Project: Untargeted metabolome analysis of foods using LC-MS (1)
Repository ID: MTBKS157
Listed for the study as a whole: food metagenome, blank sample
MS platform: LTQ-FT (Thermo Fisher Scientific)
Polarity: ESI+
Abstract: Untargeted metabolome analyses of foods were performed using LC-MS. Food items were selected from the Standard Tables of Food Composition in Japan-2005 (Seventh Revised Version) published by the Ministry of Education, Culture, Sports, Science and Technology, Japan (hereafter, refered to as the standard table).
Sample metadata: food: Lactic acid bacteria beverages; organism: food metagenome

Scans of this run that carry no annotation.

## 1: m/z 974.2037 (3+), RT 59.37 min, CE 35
strong (>30%): 1975.526 1993.576 1966.736 1995.530 1985.023 935.259 1958.949 1997.998 1990.845 1943.433 1986.209 1976.538 1988.847 1151.812 1957.094 1977.659
medium (5-30%): 1979.618 1953.010 1012.188 1948.038 1987.421 1203.518 1090.230 1346.084 1967.920 632.970 1241.398 1983.932 1886.515 1939.713 898.734 1981.508 1240.682 1973.206 828.921 1461.594

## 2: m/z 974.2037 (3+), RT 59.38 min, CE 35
strong (>30%): 1954.614 1926.254 1985.561 1994.811 1993.476 1999.755
medium (5-30%): 1928.461 1946.737 1972.453 1991.432 1987.540 1966.257 1345.960 1964.405 1947.945 1992.128 1995.779 1989.030 1980.602 935.098 1943.660 1978.118 1970.431 1965.585 1952.854 1979.792 1912.901 1907.054 1932.238 1960.828 1998.143 1973.822 1941.634 1957.424 1938.545 1983.571

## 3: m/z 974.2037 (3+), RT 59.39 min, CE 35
strong (>30%): 1927.623 935.493 1940.163 1996.415 1965.035 1950.461 1346.166 1973.167 1975.399 1090.609 1240.957
medium (5-30%): 1891.631 1899.429 1988.450 1989.197 1885.369 1241.811 1836.827 1974.289 886.076 897.993 1946.905 1986.400 1922.523 576.563 1998.251 1949.423 1942.184 1460.529 1983.005 742.519 1958.488 1936.960 1012.678 829.568 1152.810

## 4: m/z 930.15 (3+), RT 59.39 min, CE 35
strong (>30%): 1988.409 1977.173 1994.140 1998.472 1996.272
medium (5-30%): 1980.620 1947.114 1974.384 1991.266 1990.282 1947.801 1958.300 1968.604 1908.808 1992.347 874.687 1946.401 1027.071 1931.948 1939.491 1942.178 1878.622 1964.318 1987.147 1984.273 1993.213 1973.701 1937.598 1899.518 1954.700 1965.423 1982.980 1915.014 1911.785 1978.667
weak (<5%): 1970.943

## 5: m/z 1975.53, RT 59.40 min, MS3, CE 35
strong (>30%): 1934.027 1936.305 1872.036 1922.791 1919.083 1931.757 1890.857
medium (5-30%): 1938.620 1968.525 1950.670 1868.785 1910.580 1965.918 1941.794 1956.866 1958.358 1964.104 1922.006 1917.039 1952.018 1935.148 1801.659 1962.610 1948.403 1954.278 1972.004 1973.301 1960.971 1967.643 1904.256 1914.630 1856.765 1909.703 1740.738 1863.724 1896.046

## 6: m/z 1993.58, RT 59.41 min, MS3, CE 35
strong (>30%): 1984.575 1988.905 1924.672 1981.419 1928.573
medium (5-30%): 1986.243 1968.314 1963.935 1987.785 1925.506 1932.345 1897.559 1942.098 1926.875 1973.156 1979.201 1985.539 1972.047 1912.869 1956.037 1958.577 1977.222 1991.853 1859.137 1949.083 1978.331 1967.039 1969.217 1833.387
weak (<5%): 1896.270 1961.207 1939.432 1767.154 1975.500 1892.735 1980.728

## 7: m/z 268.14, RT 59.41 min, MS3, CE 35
strong (>30%): 212.102
medium (5-30%): 252.203
weak (<5%): 184.020

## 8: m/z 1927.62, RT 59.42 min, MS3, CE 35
strong (>30%): 1888.465 1892.759 1913.275 1911.423 1877.041 1918.767 1830.120 1899.117 1901.213
medium (5-30%): 1847.042 1818.822 1886.657 1880.751 1797.625 1687.742 1923.784 1875.127 1735.040 1908.698 1912.279 1832.761 1848.849 1891.793 1874.179 1866.697 1856.099 1850.590 1914.209 1921.836 1810.070 1924.607 1896.149 623.746 1575.975 1868.927 1705.701

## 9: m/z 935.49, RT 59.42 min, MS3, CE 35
strong (>30%): 885.252 883.230 886.069 921.777 803.115
medium (5-30%): 801.471 369.741

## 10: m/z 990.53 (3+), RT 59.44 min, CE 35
strong (>30%): 1999.782 1913.393 1996.622
medium (5-30%): 1941.500 1981.560 1993.876 1985.723 1956.663 1927.542 1973.863 1991.735 1947.443 1998.197 1917.715 1932.816 1945.850 1995.592 1991.071 1915.390 1983.475
weak (<5%): 1976.716 1963.845 1992.510 1967.166 1979.292 1914.582 1127.806 1818.636 1962.343 1989.920 1088.333 1948.773 898.626 1922.543 951.508 957.747

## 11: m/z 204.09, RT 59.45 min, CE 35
strong (>30%): 167.980 143.937 113.968 185.986 125.923
medium (5-30%): 156.022 137.952 95.964 145.087
weak (<5%): 150.024 127.017 187.023

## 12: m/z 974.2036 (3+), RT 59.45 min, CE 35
strong (>30%): 1997.785 936.003 1985.440 1974.258 1346.752 1983.286
medium (5-30%): 1929.060 1241.912 1999.328 1954.255 1953.349 1972.067 1241.237 1962.076 1995.106 1951.301 1995.932 1980.911 1090.717 885.837 1950.017 1989.586 1984.355 1934.664 1924.315 1040.530 1461.621 1982.658 898.482 1960.139 1944.897 1935.828 1977.115 1944.133 1992.750 1091.481

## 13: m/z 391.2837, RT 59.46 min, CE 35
strong (>30%): 374.169 343.040 375.183 149.043 279.867 278.951 216.786
medium (5-30%): 167.158 150.075 360.823 277.969 249.000 165.052 281.225 138.939 356.733 232.248 207.100 306.130 177.045 167.962 260.728 339.058 141.020 184.942 235.290 333.042 227.197 127.061 178.986 296.745 262.983 341.046 179.971 347.163 298.776

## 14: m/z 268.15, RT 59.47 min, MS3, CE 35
strong (>30%): 212.056
medium (5-30%): 252.217

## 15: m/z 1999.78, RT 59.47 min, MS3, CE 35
strong (>30%): 1962.444 1930.891 1966.998 1968.915 1992.022 1992.691
medium (5-30%): 1947.092 1994.075 1943.762 1969.828 1806.844 1920.949 1912.229 1984.700 1951.422 1886.412 1874.153 1990.912 1890.631 1937.677 1782.559 1852.646 1940.530 1988.073 1985.915 1973.415 1997.188 1995.995 1965.751 1923.849 1961.749 1928.868 1979.750 1986.946 1884.747 1907.721

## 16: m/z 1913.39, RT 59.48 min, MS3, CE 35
strong (>30%): 1865.458 1890.278 1873.989
medium (5-30%): 1856.632 1884.562 1903.459 1876.459 1811.509 1906.900 1893.777 1910.940 1882.986 1909.056 1575.297 1885.577 1896.751 1834.654 1907.702 1887.722 1747.217 1898.291 1892.130 1902.378 1680.505 1894.732 1821.954 1880.385 1872.123 1759.448
weak (<5%): 1858.860 1861.979 1871.499 1909.879 1878.816 1815.711 1614.554

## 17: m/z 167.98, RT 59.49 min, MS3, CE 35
strong (>30%): 125.957 109.907 149.935
medium (5-30%): 107.980
weak (<5%): 109.029 139.995

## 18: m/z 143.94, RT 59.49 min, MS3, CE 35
strong (>30%): 126.003
weak (<5%): 101.168

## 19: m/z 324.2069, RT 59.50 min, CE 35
strong (>30%): 268.146

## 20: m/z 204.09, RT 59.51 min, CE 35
strong (>30%): 167.911 143.939 185.949 125.963 113.934
medium (5-30%): 137.977 155.977 95.933 149.967 145.024 126.995 97.004
weak (<5%): 187.037 161.972

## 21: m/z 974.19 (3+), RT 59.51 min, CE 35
strong (>30%): 1991.893 1908.993 1950.861
medium (5-30%): 1954.610 1965.490 1995.176 1997.865 1957.779 1982.690 1937.423 1968.639 1939.403 1949.942 1985.480 1941.775 1979.881 1960.821 1926.983 1934.860 1952.063
weak (<5%): 1961.789 1980.849 1993.758 1868.674 1969.858 1998.559 1793.704 1925.343 1992.916 633.089 1918.472 1990.195

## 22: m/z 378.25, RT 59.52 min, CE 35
strong (>30%): 360.375 361.232 343.236
medium (5-30%): 311.232 289.101 354.152 237.188 288.180 157.080 231.219 347.090 329.352 333.177 151.082 113.128 179.155 337.275 265.242 303.206 328.691 122.955 147.047 340.156 185.092 110.996 187.000 199.117 215.035 315.016 124.880 280.968 233.127 358.890 211.156 246.211 141.148

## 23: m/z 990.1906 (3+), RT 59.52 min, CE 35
strong (>30%): 1987.252 1994.696 1997.482
medium (5-30%): 1934.257 1980.844 1884.827 1962.780 1988.691 1909.065 1998.109 1983.216 1874.851 1988.025 1970.434 1966.168 1953.529 1917.558 1984.891 1964.307 1951.132 1948.614 1905.039 1996.169 1888.988 1945.114 1954.974 1952.780 1958.477
weak (<5%): 1925.957 1946.761 1915.859 1991.312 1935.037 1990.416

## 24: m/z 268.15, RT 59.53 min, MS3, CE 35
strong (>30%): 212.027
weak (<5%): 252.249

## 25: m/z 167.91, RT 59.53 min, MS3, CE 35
strong (>30%): 125.922
medium (5-30%): 108.897 149.851 110.008 137.952 108.052
weak (<5%): 97.866

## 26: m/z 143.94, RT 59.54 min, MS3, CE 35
strong (>30%): 125.939

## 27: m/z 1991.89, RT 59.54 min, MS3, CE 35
strong (>30%): 1960.667 1975.961 1978.867 1983.863 1922.202 1921.381 1980.629 1990.064 1967.073 1886.617 1954.198 1977.843 1909.618 1950.363
medium (5-30%): 1988.239 1923.303 1869.990 1930.850 1986.491 1898.095 1972.066 1985.276 1940.401 1891.870 1969.020 1933.677 1944.434 1970.521 1883.540 1927.316 1953.157 1851.370 1929.177 1915.981 1865.132 1961.936

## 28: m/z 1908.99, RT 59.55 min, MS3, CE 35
strong (>30%): 1808.313 1738.882 1863.335 1873.076
medium (5-30%): 1812.195 1843.465 1882.995 1883.618 1859.083 1786.865 1904.436 1820.308 1865.746 1874.257 1810.782 1898.529 1836.322 1814.902 1853.048 1841.282 1880.162 1901.083 1227.558 1896.353 1884.690 1846.866 1893.163 1872.113 1735.475 1650.752 1875.310
weak (<5%): 1899.683 1775.050 1849.306 1890.706 1867.789

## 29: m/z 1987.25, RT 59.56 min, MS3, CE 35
strong (>30%): 1979.647 1978.429 1982.062 1933.778 1958.957 1968.079 1951.329
medium (5-30%): 1902.559 1959.752 1984.879 1938.756 1906.083 1962.655 1910.457 1916.118 1956.042 1930.790 1876.561 1984.093 1976.112 1952.588 1937.110 1904.867 1980.892 1827.723 1983.078 1943.702 1969.944 1971.381 1874.764 1935.270 1873.277 1977.218 1913.329 1940.510 1967.104

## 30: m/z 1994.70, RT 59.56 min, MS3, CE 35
strong (>30%): 1977.343
medium (5-30%): 1969.787 1974.905 1938.204 1968.998 1983.229 1991.821 1950.951
weak (<5%): 1821.610 1961.719 1984.458 1936.464 1970.851 1921.439 1986.543 1963.091 1965.913 1955.974

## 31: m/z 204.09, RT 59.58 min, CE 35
strong (>30%): 168.059 144.049 185.964 113.968 125.953
medium (5-30%): 137.848 155.998 162.153 126.926 149.987
weak (<5%): 109.964 144.941 96.966

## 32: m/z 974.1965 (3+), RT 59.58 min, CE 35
strong (>30%): 1976.008 1995.258 1991.480 1899.531 1970.234 1955.372 1990.500 1927.942 1979.152 1996.348 1939.312
medium (5-30%): 1919.501 935.262 1948.098 1992.638 1905.988 1965.723 1969.051 1973.753 1887.082 1945.764 885.781 1902.754 1823.523 1963.604 1967.170 1933.580 1965.109 1962.645 1865.068 1943.870 1998.450 1911.223 1938.437 1983.035 1983.957

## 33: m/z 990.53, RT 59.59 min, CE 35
strong (>30%): 940.952 633.039 602.370 801.138 968.623 756.517 877.777
medium (5-30%): 798.163 517.827 967.078 956.591 898.822 648.249 921.571

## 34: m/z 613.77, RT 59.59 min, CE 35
strong (>30%): 493.909 337.025 578.118 577.107 571.963 475.150

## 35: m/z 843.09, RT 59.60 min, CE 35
strong (>30%): 678.855 761.166 726.868 813.477 783.648 825.200 601.954 764.044 796.192
medium (5-30%): 538.590

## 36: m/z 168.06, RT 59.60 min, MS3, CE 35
strong (>30%): 150.009 109.906 125.916 126.908 137.848
medium (5-30%): 108.738 79.905

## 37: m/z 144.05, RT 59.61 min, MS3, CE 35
strong (>30%): 125.935

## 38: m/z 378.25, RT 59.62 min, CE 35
strong (>30%): 361.068 342.334 360.086 139.086 186.904 343.108 288.920 293.077 231.013 162.908 156.869 329.205 363.351 198.893 368.806 231.943 153.178
medium (5-30%): 321.301 325.301 315.248 181.150 198.100 217.164 239.289 126.950 216.190 167.046 347.181 330.285

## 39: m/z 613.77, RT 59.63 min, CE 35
strong (>30%): 594.181 595.189 575.195 451.173 355.288 433.126 583.570 367.137 587.786
medium (5-30%): 505.748 320.932 441.508

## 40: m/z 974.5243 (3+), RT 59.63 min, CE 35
strong (>30%): 1980.760 1997.668 1999.049 1965.989 1966.797 1976.468 1996.538 1829.223 1990.608 1918.227 1970.040 1986.204 1897.326 1967.875 1906.365 1988.937 1993.957
medium (5-30%): 1854.219 1891.629 1910.896 1889.808 1972.448 1947.437 1999.813 1941.982 1946.163 1983.409 1970.917 1940.241 1958.935 904.726 1939.114 1962.912 1840.088 1989.793 1971.542
